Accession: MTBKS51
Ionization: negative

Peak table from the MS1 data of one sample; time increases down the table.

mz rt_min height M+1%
187.978 10.12 6.1e0 -
584.609 10.12 3.0e0 -
114.938 10.13 1.2e1 -
151.874 10.14 5.1e0 -
206.973 10.15 1.7e1 -
146.935 10.16 1.3e1 -
159.868 10.16 1.0e1 -
163.849 10.16 1.3e1 -
173.872 10.16 1.3e1 -
114.934 10.16 1.3e1 -
103.921 10.16 1.0e1 -
123.900 10.16 7.1e0 -
151.924 10.16 4.1e0 -
339.199 10.17 1.4e1 -
197.809 10.18 2.5e1 -
161.869 10.18 1.2e1 -
288.777 10.18 4.1e0 -
117.928 10.19 2.4e1 -
195.810 10.19 2.2e1 -
120.905 10.19 3.0e0 -
144.917 10.20 1.1e1 -
184.870 10.20 4.1e0 -
186.845 10.20 4.1e0 -
136.892 10.21 1.2e1 -
145.928 10.21 1.1e1 -
200.855 10.21 5.1e0 -
162.839 10.22 2.8e1 -
179.928 10.22 3.0e0 -
102.944 10.22 2.1e1 -
125.930 10.22 1.3e1 -
162.986 10.22 9.1e0 -
135.891 10.22 5.1e0 -
127.871 10.23 3.0e1 -
199.799 10.23 1.4e1 -
172.833 10.23 1.3e1 -
160.930 10.23 2.0e0 -
170.833 10.24 1.8e1 -
141.868 10.24 1.2e1 -
168.840 10.24 1.2e1 -
173.871 10.25 1.3e1 -
134.986 10.26 1.2e1 -
672.568 10.26 3.0e0 -
249.148 10.27 1.7e1 -
168.836 10.27 1.0e1 -
217.860 10.27 8.1e0 -
325.182 10.27 4.0e0 -
178.978 10.28 1.1e1 -
143.988 10.28 6.1e0 -
126.932 10.28 5.1e0 -
178.839 10.28 4.3e0 -
183.014 10.31 1.3e1 -
157.865 10.31 8.1e0 -
162.841 10.32 1.9e1 -
135.901 10.33 1.2e1 -
127.872 10.33 2.2e1 -
272.786 10.33 6.1e0 -
102.948 10.34 2.4e1 -
117.927 10.35 2.1e1 -
136.885 10.36 7.1e0 -
151.871 10.36 5.1e0 -
134.893 10.37 2.3e1 -
160.840 10.38 2.5e1 -
172.830 10.38 1.8e1 -
339.200 10.38 1.4e1 -
118.993 10.38 5.1e0 -
153.868 10.38 1.1e1 -
188.846 10.38 7.1e0 -
103.925 10.39 1.5e1 -
405.272 10.40 1.8e1 -
217.869 10.41 9.1e0 -
126.874 10.41 4.4e0 -
201.801 10.42 7.1e0 -
162.978 10.43 1.4e1 -
174.829 10.44 1.1e1 -
153.873 10.44 8.1e0 -
146.932 10.45 1.1e1 -
134.984 10.45 1.0e1 -
405.260 10.46 2.2e1 -
229.007 10.46 4.7e0 -
134.892 10.47 2.2e1 -
122.897 10.47 6.1e0 -
122.891 10.48 5.2e0 -
118.010 10.49 2.0e0 -
163.852 10.50 1.8e1 -
184.860 10.50 3.0e0 -
637.144 10.50 3.0e0 -
127.870 10.51 2.5e1 -
187.842 10.51 9.1e0 -
135.901 10.51 8.1e0 -
150.898 10.51 3.0e0 -
186.887 10.52 5.3e0 -
162.985 10.53 1.2e1 -
141.872 10.53 1.1e1 -
118.991 10.53 6.1e0 -
101.939 10.53 5.2e0 -
186.902 10.53 3.0e0 -
136.891 10.54 1.3e1 -
103.919 10.54 1.3e1 -
186.849 10.54 4.1e0 -
206.971 10.55 2.3e1 -
184.860 10.55 3.0e0 -
170.833 10.55 2.1e1 -
163.846 10.55 1.2e1 -
199.857 10.55 8.1e0 -
153.866 10.55 7.1e0 -
173.874 10.56 1.1e1 -
177.839 10.56 8.2e0 -
197.805 10.57 2.9e1 -
311.160 10.57 5.1e0 -
168.837 10.58 1.4e1 -
339.190 10.59 5.1e0 -
137.896 10.59 3.6e0 -
183.011 10.60 1.3e1 -
134.988 10.60 1.1e1 -
125.930 10.60 1.8e1 -
179.842 10.60 9.1e0 -
143.862 10.60 6.1e0 -
112.986 10.61 9.1e0 -
170.837 10.62 1.7e1 -
178.974 10.62 1.3e1 -
161.874 10.62 9.1e0 -
123.905 10.63 5.1e0 -
205.838 10.64 1.5e1 -
161.852 10.64 1.3e1 -
200.848 10.64 7.1e0 -
143.867 10.65 1.1e1 -
134.983 10.65 9.1e0 -
180.862 10.65 7.1e0 -
143.984 10.65 5.1e0 -
168.988 10.65 4.1e0 -
141.865 10.66 1.1e1 -
186.854 10.66 8.1e0 -
135.901 10.66 8.1e0 -
199.810 10.67 1.5e1 -
114.935 10.67 1.4e1 -
418.969 10.67 1.1e1 -
117.927 10.68 2.6e1 -
122.899 10.68 5.1e0 -
164.833 10.69 1.1e1 -
160.842 10.70 3.0e1 -
187.976 10.70 9.1e0 -
401.804 10.70 2.0e0 -
195.808 10.71 2.7e1 -
199.801 10.71 1.8e1 -
1139.454 10.71 3.0e0 -
311.160 10.71 5.1e0 -
162.838 10.72 2.9e1 -
134.893 10.72 2.4e1 -
103.915 10.72 1.1e1 -
157.867 10.72 9.1e0 -
122.892 10.72 4.1e0 -
167.872 10.73 4.7e0 -
127.871 10.78 2.9e1 -
137.007 10.80 3.3e1 -
405.266 10.80 1.9e1 -
103.918 10.80 1.0e1 -
150.916 10.80 6.1e0 -
126.930 10.80 4.1e0 -
162.842 10.81 2.6e1 -
134.898 10.81 1.9e1 -
146.940 10.81 1.1e1 -
136.883 10.81 8.1e0 -
183.011 10.82 1.3e1 -
134.990 10.82 1.0e1 -
103.922 10.82 9.1e0 -
101.936 10.84 9.1e0 -
216.859 10.84 6.1e0 -
176.837 10.85 6.1e0 -
339.195 10.87 1.3e1 -
145.930 10.87 1.0e1 -
174.883 10.87 9.1e0 -
162.983 10.87 1.1e1 -
160.841 10.88 2.6e1 -
297.150 10.88 9.1e0 -
134.892 10.89 2.5e1 -
206.972 10.89 1.4e1 -
161.858 10.89 1.3e1 -
112.983 10.90 1.0e1 -
123.899 10.90 7.1e0 -
217.860 10.91 1.1e1 -
114.935 10.91 9.2e0 -
170.835 10.92 2.1e1 -
486.266 10.92 5.1e0 -
141.871 10.93 1.3e1 -
103.919 10.93 8.1e0 -
117.929 10.93 2.5e1 -
485.275 10.94 8.6e0 -
418.976 10.94 7.1e0 -
160.844 10.95 2.5e1 -
134.889 10.96 2.2e1 -
125.928 10.97 1.6e1 -
112.990 10.97 7.7e0 -
222.832 10.98 2.0e0 -
135.897 10.98 8.2e0 -
311.175 10.98 6.1e0 -
136.871 10.98 5.2e0 -
168.836 10.99 1.5e1 -
127.869 11.00 3.0e1 -
265.144 11.00 2.5e1 -
100.931 11.01 3.1e1 -
160.841 11.01 2.4e1 -
136.897 11.03 1.3e1 -
183.015 11.03 1.1e1 -
102.952 11.04 1.7e1 -
143.864 11.04 8.6e0 -
187.972 11.04 8.1e0 -
141.867 11.04 1.2e1 -
187.852 11.04 6.1e0 -
209.825 11.04 3.0e0 -
118.996 11.05 6.1e0 -
168.984 11.05 6.1e0 -
136.886 11.07 1.8e1 -
162.978 11.07 1.3e1 -
325.180 11.07 8.1e0 -
114.935 11.08 1.3e1 -
144.922 11.08 9.1e0 -
218.855 11.09 9.2e0 -
112.984 11.09 1.0e1 -
169.873 11.09 6.1e0 -
170.871 11.09 5.1e0 -
178.975 11.10 1.1e1 -
287.775 11.10 4.1e0 -
172.835 11.11 1.7e1 -
136.898 11.11 1.1e1 -
155.865 11.11 8.6e0 -
178.979 11.11 5.8e0 -
186.850 11.13 4.8e0 -
405.266 11.14 2.6e1 -
118.905 11.15 6.1e0 -
199.805 11.15 1.8e1 -
218.868 11.16 1.0e1 -
126.929 11.16 4.1e0 -
170.830 11.17 2.0e1 -
123.897 11.17 4.7e0 -
206.969 11.18 1.7e1 -
146.940 11.18 1.2e1 -
207.838 11.18 1.1e1 -
178.862 11.18 1.0e1 -
113.924 11.18 4.2e0 -
164.841 11.19 8.3e0 -
195.809 11.20 2.6e1 -
339.197 11.21 6.1e0 -
101.945 11.22 5.1e0 -
198.857 11.22 3.0e0 -
173.867 11.24 9.7e0 -
299.079 11.24 7.1e0 -
160.838 11.25 2.2e1 -
134.890 11.26 2.4e1 -
112.984 11.26 8.1e0 -
103.917 11.26 8.1e0 -
125.929 11.27 1.6e1 -
144.926 11.27 1.3e1 -
127.872 11.28 2.3e1 -
205.840 11.28 1.3e1 -
114.936 11.29 1.4e1 -
134.989 11.29 1.0e1 -
177.848 11.29 7.1e0 -
155.867 11.29 5.1e0 -
137.010 11.30 3.0e1 -
815.473 11.30 9.1e0 -
707.465 11.30 5.1e0 -
298.157 11.30 4.7e0 -
183.011 11.31 1.1e1 -
151.873 11.31 5.1e0 -
324.766 11.31 4.1e0 -
485.273 11.31 1.3e1 -
206.970 11.32 1.9e1 -
216.854 11.33 7.3e0 -
135.896 11.33 6.1e0 -
293.177 11.34 6.1e0 -
406.257 11.34 6.1e0 -
162.838 11.36 2.6e1 -
141.870 11.36 1.5e1 -
143.864 11.36 1.2e1 -
103.919 11.36 1.1e1 -
179.839 11.36 7.1e0 -
209.829 11.36 5.1e0 -
162.841 11.37 2.3e1 -
117.928 11.38 2.8e1 -
178.975 11.38 7.1e0 -
129.863 11.38 4.1e0 -
170.832 11.39 2.2e1 -
134.893 11.39 2.2e1 -
146.938 11.39 1.5e1 -
183.022 11.41 1.0e1 -
153.871 11.41 9.1e0 -
125.928 11.42 1.9e1 -
145.927 11.42 1.1e1 -
129.867 11.42 6.1e0 -
199.804 11.43 2.0e1 -
187.856 11.43 1.2e1 -
164.834 11.43 9.1e0 -
176.827 11.43 5.1e0 -
141.866 11.44 1.0e1 -
102.944 11.47 1.4e1 -
174.871 11.47 9.0e0 -
151.877 11.47 6.1e0 -
197.855 11.48 5.9e0 -
117.923 11.50 2.2e1 -
112.985 11.50 1.0e1 -
159.871 11.50 1.0e1 -
125.874 11.51 3.4e1 -
266.151 11.51 1.9e1 -
179.841 11.52 7.8e0 -
174.876 11.53 9.0e0 -
406.259 11.53 8.7e0 -
118.986 11.53 5.1e0 -
126.882 11.53 3.0e0 -
127.869 11.53 2.7e1 -
270.872 11.53 6.1e0 -
311.173 11.54 9.1e0 -
100.932 11.55 3.2e1 -
134.891 11.55 2.2e1 -
197.807 11.57 3.3e1 -
172.826 11.58 1.9e1 -
183.015 11.58 1.2e1 -
103.917 11.58 1.1e1 -
122.894 11.58 1.0e1 -
101.937 11.58 9.1e0 -
160.844 11.59 2.8e1 -
162.980 11.59 1.8e1 -
299.082 11.60 4.1e0 -
165.897 11.61 3.0e0 -
174.823 11.62 8.1e0 -
339.197 11.63 9.1e0 -
207.841 11.64 1.1e1 -
311.167 11.64 8.1e0 -
485.278 11.65 1.5e1 -
118.926 11.65 1.1e1 -
206.823 11.65 5.1e0 -
117.928 11.66 2.5e1 -
179.852 11.66 9.9e0 -
103.922 11.66 9.1e0 -
172.831 11.68 1.3e1 -
143.863 11.68 9.1e0 -
128.930 11.68 4.1e0 -
197.811 11.69 3.0e1 -
112.984 11.70 1.0e1 -
174.869 11.70 9.1e0 -
118.899 11.70 3.0e0 -
127.874 11.71 1.6e1 -
174.830 11.71 1.1e1 -
205.837 11.72 5.3e0 -
160.839 11.74 3.0e1 -
117.928 11.74 2.8e1 -
178.971 11.75 9.1e0 -
170.832 11.76 3.4e1 -
183.011 11.76 1.2e1 -
143.987 11.76 8.1e0 -
339.195 11.77 9.1e0 -
160.845 11.78 3.1e1 -
173.861 11.78 5.6e0 -
143.867 11.79 9.1e0 -
153.874 11.79 9.1e0 -
741.485 11.79 6.1e0 -
197.807 11.80 3.4e1 -
172.829 11.80 1.6e1 -
103.919 11.80 8.1e0 -
163.859 11.81 1.4e1 -
205.837 11.81 8.1e0 -
206.971 11.82 1.5e1 -
200.851 11.83 9.1e0 -
100.930 11.84 3.1e1 -
405.262 11.84 2.3e1 -
170.838 11.85 2.5e1 -
168.839 11.85 1.2e1 -
112.982 11.85 9.1e0 -
134.894 11.86 2.8e1 -
208.827 11.86 1.1e1 -
114.935 11.87 1.6e1 -
159.874 11.88 1.1e1 -
123.901 11.88 5.1e0 -
160.843 11.89 3.0e1 -
195.808 11.90 2.5e1 -
311.161 11.90 1.6e1 -
162.837 11.91 2.3e1 -
199.806 11.91 2.0e1 -
125.927 11.92 1.1e1 -
205.838 11.93 7.1e0 -
207.833 11.94 1.4e1 -
187.977 11.94 1.0e1 -
309.162 11.94 7.1e0 -
406.270 11.94 7.1e0 -
101.935 11.94 6.1e0 -
162.980 11.95 1.4e1 -
114.937 11.95 9.2e0 -
182.852 11.95 9.1e0 -
135.901 11.95 9.0e0 -
176.846 11.96 9.1e0 -
197.862 11.96 5.8e0 -
170.829 11.97 2.2e1 -
218.981 11.97 3.0e0 -
637.144 11.99 5.1e0 -
160.845 12.00 2.5e1 -
144.909 12.00 6.2e0 -
151.865 12.00 5.1e0 -
170.834 12.01 2.8e1 -
161.859 12.01 1.9e1 -
206.825 12.01 5.1e0 -
485.277 12.02 1.9e1 -
